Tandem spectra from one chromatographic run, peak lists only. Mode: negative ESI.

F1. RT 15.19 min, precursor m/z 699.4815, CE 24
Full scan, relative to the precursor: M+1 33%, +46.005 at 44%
61.987 : 10000
70.962 : 1636
96.942 : 1802
108.876 : 1991
506.320 : 2385
561.168 : 1945
699.479 : 6763

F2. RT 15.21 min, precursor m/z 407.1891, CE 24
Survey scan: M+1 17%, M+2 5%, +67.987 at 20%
92.074 : 1445
203.311 : 1115
215.472 : 1141
215.493 : 1131
275.622 : 1028
311.480 : 1077
325.185 : 5400
339.201 : 10000

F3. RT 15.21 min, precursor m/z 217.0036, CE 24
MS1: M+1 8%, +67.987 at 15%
50.921 : 952
59.012 : 10000
61.987 : 3296
115.919 : 1479
128.953 : 1475
154.947 : 1473
174.992 : 4785
215.010 : 4275
215.050 : 1370
215.165 : 1609
217.003 : 2832

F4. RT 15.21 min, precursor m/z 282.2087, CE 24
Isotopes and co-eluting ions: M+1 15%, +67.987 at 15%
97.016 : 4397
149.009 : 3114
264.197 : 4556
282.209 : 10000

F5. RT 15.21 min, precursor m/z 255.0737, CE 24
102.956 : 5256
137.940 : 2656
253.218 : 10000

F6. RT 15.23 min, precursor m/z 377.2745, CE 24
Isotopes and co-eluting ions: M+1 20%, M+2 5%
61.987 : 10000
77.961 : 6421
92.075 : 9595
127.000 : 8433
158.975 : 8843
204.826 : 6938
278.034 : 7734
354.058 : 7529

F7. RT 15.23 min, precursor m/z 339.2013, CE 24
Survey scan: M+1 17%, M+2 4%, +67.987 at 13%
61.987 : 517
92.073 : 274
119.946 : 204
189.014 : 152
255.233 : 479
339.201 : 10000

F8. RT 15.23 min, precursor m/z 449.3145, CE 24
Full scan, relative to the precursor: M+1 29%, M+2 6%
61.987 : 9780
78.015 : 8721
89.923 : 9370
180.957 : 10000

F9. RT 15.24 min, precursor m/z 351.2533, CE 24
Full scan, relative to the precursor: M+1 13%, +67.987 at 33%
69.032 : 2397
102.955 : 2450
131.125 : 2776
178.213 : 2915
283.265 : 10000
284.268 : 3271
309.032 : 3213

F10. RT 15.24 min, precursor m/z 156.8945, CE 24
57.974 : 445
59.012 : 696
89.023 : 3232
98.938 : 3296
100.932 : 717
113.096 : 454
113.925 : 10000
114.933 : 542
115.920 : 2607
156.894 : 2158

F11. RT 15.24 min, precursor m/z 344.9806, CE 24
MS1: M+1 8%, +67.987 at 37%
50.985 : 1318
61.987 : 2527
79.986 : 1300
112.984 : 8955
115.025 : 1379
127.000 : 10000
246.296 : 1556
303.218 : 1487
312.685 : 1738

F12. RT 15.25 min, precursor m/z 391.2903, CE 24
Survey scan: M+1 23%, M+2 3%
59.013 : 10000

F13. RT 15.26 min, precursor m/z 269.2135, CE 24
59.013 : 10000
71.959 : 856
96.857 : 919
119.945 : 980
184.938 : 3261
236.871 : 2244
237.870 : 1835
239.271 : 981
267.234 : 3055
269.213 : 7925

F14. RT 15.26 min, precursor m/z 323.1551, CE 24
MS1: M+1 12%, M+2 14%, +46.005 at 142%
78.109 : 2898
147.884 : 2793
191.056 : 3757
198.251 : 3347
235.204 : 2874
255.234 : 8193
323.155 : 10000

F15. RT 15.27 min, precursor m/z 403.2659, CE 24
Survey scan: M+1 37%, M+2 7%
61.987 : 1404
92.075 : 2290
102.955 : 1270
268.790 : 1065
269.035 : 2795
392.406 : 1046
403.265 : 10000

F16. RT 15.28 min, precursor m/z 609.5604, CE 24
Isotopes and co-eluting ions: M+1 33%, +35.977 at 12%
60.035 : 3547
92.075 : 10000
459.497 : 3503
519.123 : 3616
525.537 : 3662
570.388 : 3657

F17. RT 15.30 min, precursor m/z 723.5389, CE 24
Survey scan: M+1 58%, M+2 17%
54.915 : 723
77.070 : 904
92.072 : 2367
92.078 : 1932
100.932 : 1887
115.920 : 9287
158.975 : 10000
271.817 : 1082
511.358 : 1033

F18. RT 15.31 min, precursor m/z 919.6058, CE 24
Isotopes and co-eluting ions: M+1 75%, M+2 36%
92.074 : 3567
115.920 : 10000
158.975 : 9570
313.802 : 1638
347.316 : 1754
533.866 : 1425
604.336 : 1520
731.318 : 1437
741.605 : 3333

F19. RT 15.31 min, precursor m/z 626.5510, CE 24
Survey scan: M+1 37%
61.987 : 10000
92.075 : 3950
115.015 : 2048
287.304 : 2002
412.775 : 2164
495.557 : 2351
512.180 : 2393

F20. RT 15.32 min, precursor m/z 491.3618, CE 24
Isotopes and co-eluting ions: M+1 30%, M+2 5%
66.328 : 7939
67.012 : 7974
72.819 : 7271
76.269 : 9468
88.497 : 9473
109.987 : 7974
153.728 : 9087
192.713 : 9653
450.410 : 10000

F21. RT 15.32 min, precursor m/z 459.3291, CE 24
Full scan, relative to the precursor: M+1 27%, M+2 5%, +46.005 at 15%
59.944 : 2367
127.000 : 3672
182.964 : 3103
212.901 : 5400
226.170 : 2864
226.953 : 2983
275.730 : 3162
338.181 : 3135
459.327 : 10000

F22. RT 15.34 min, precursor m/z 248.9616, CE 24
59.012 : 5871
92.076 : 10000
162.893 : 3538
246.824 : 6822

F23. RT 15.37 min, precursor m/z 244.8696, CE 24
224.862 : 444
242.873 : 10000
244.869 : 2438

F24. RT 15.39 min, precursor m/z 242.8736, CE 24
222.860 : 656
224.862 : 771
240.871 : 10000
241.217 : 1149
242.873 : 8867

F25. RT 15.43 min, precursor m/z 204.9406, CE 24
158.885 : 576
159.884 : 534
160.892 : 3267
161.893 : 3049
162.893 : 10000
202.903 : 518
202.939 : 692
204.940 : 2418

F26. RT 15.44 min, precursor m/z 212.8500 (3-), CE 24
177.880 : 448
178.858 : 3054
179.859 : 4067
180.859 : 10000
181.857 : 1177
212.848 : 505

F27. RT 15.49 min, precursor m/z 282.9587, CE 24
59.012 : 1999
78.958 : 2638
162.893 : 971
184.836 : 886
200.955 : 10000
265.227 : 909
281.249 : 8314

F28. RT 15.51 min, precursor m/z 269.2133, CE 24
59.012 : 645
234.873 : 467
236.870 : 5415
237.871 : 10000
238.870 : 4663
269.214 : 975

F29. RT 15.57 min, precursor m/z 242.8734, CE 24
222.861 : 698
224.862 : 567
240.871 : 10000
241.218 : 3813
242.873 : 9526

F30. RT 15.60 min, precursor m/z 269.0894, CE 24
59.013 : 2350
186.939 : 605
200.955 : 495
234.873 : 2206
236.871 : 5952
237.871 : 10000
238.870 : 1825
267.232 : 515

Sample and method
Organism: Homo sapiens
MS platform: Thermo Q Exactive Orbitrap
Study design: Untargeted lipidomics of three human cell types (THP1, K562 and mobilized peripheral blood CD34+ cells) at baseline, focusing on phospholipids relevant to endosomal antiviral immunity. The design compares cell types, each with three replicates, in both ionisation polarities.
Strain: mobilized peripheral blood CD34+ cells
Material: cultured cells
Sample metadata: group: mPB-CD34+; chromatography: Reversed phase; ACQUITY UPLC HSS T3 (150 x 2.1mm,1.8um)
Project: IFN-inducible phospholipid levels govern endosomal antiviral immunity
